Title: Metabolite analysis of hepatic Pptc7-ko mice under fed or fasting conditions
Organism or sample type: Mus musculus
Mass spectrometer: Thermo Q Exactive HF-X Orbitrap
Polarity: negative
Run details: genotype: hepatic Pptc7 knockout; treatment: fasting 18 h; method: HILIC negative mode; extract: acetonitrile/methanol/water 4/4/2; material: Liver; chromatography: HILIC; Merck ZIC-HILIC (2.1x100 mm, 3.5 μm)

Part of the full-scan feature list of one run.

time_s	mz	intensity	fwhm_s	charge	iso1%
502	286.9116	7.9e5	9	-	-
502	140.9858	7.7e5	6	-	-
502	304.0522	7.2e5	4	-	-
502	359.1497	6.3e5	4	-	-
502	228.0639	5.9e5	5	-	-
502	370.0792	5.7e5	7	-	-
503	294.0934	7.8e5	7	1	13
503	171.0655	5.8e5	4	-	-
503	141.1265	5.6e5	6	-	-
504	140.9074	1.3e6	5	-	-
504	111.0077	1.2e6	13	-	-
504	296.6167	6.3e5	4	-	-
504	99.0077	1.6e6	8	-	-
504	124.0006	1.1e6	59	-	-
508	140.9855	8.5e5	5	-	-
509	98.9480	9.2e5	34	-	-
511	218.1027	1.6e6	4	1	7
511	285.0853	1.2e6	4	1	12
512	99.0077	1.2e6	7	1	6
512	119.9459	9.7e5	3	-	-
512	116.0495	5.9e5	5	-	-
513	140.9851	8.6e5	8	-	-
513	101.0597	5.8e5	4	-	-
513	282.0840	2.3e6	5	1	13
513	296.6166	7.9e5	7	2	36
514	124.0063	6.2e5	3	-	-
515	140.9069	1.5e6	5	-	-
515	129.9898	1.1e6	4	-	-
515	272.0988	8.9e5	4	1	21
515	130.1814	7.9e5	4	-	-
515	226.0747	7.6e5	7	-	-
515	140.9866	7.3e5	6	-	-
515	370.0791	5.7e5	5	-	-
516	288.0763	2.1e6	4	1	9
516	253.0310	1.7e6	8	-	-
516	85.0032	1.3e6	26	-	-
516	226.0118	9.6e5	26	-	-
516	146.8489	8.4e5	5	-	-
516	184.0094	7.9e5	69	-	-
516	235.9732	3.5e6	39	1	7
516	234.9753	1.3e6	57	-	-
516	141.1233	1.1e6	5	-	-
516	147.0792	6.0e5	6	-	-
518	68.0131	1.3e6	100	-	-
518	621.3342	5.6e5	5	1	35
519	134.0461	8.8e5	19	-	-
519	169.9279	6.4e5	60	-	-
520	99.0077	1.1e6	8	-	-
521	119.9459	1.3e6	9	-	-
521	147.9619	7.6e5	46	-	-
522	127.0002	2.7e6	71	-	-
524	199.0370	1.3e6	6	1	9
524	119.9459	1.2e6	3	-	-
524	148.9692	1.2e6	61	-	-
524	140.9852	9.7e5	5	-	-
525	158.9880	5.9e5	92	-	-
525	317.9762	5.7e5	34	-	-
526	143.9904	3.3e6	68	-	-
526	305.0227	1.6e6	40	1	11
526	99.0077	1.1e6	5	-	-
527	119.9459	1.2e6	8	-	-
527	141.0460	8.7e5	12	-	-
528	140.9849	1.0e6	5	-	-
529	120.0373	1.2e6	30	-	-
530	85.0032	1.1e6	12	-	-
531	84.9501	1.2e6	11	-	-
532	230.0463	1.2e6	6	1	7
534	244.0670	1.6e6	12	1	7
534	217.0477	1.3e6	11	-	-
534	134.0461	8.5e5	11	-	-
534	199.0370	8.1e5	4	-	-
534	160.0607	6.2e5	5	-	-
534	181.0709	4.7e6	14	1	8
534	99.0077	1.1e6	7	-	-
534	119.9459	1.1e6	3	-	-
534	141.1263	6.7e5	2	-	-
536	140.9070	1.3e6	7	-	-
536	141.1234	1.2e6	3	-	-
536	140.9866	8.9e5	6	-	-
536	146.8489	6.7e5	7	-	-
536	147.0793	6.4e5	7	-	-
538	359.0144	1.2e6	53	-	-
538	116.9714	8.9e5	13	-	-
538	223.0194	5.4e6	77	1	7
538	141.0473	8.5e5	7	-	-
539	224.9616	2.8e6	5	-	-
540	141.1235	1.3e6	3	-	-
540	141.9793	1.3e6	5	-	-
540	299.0729	5.9e5	10	-	-
540	99.0077	1.0e6	2	-	-
541	119.9459	1.2e6	14	-	-
542	75.0077	1.4e6	5	-	-
542	381.0089	1.3e6	37	-	-
542	136.9902	9.3e5	85	-	-
542	365.0311	5.5e5	37	-	-
542	299.0058	5.3e6	53	-	-
542	283.0282	2.4e6	54	1	18
542	313.9306	1.8e6	66	-	-
542	129.0183	1.2e6	21	1	6
542	111.0077	7.9e5	24	-	-
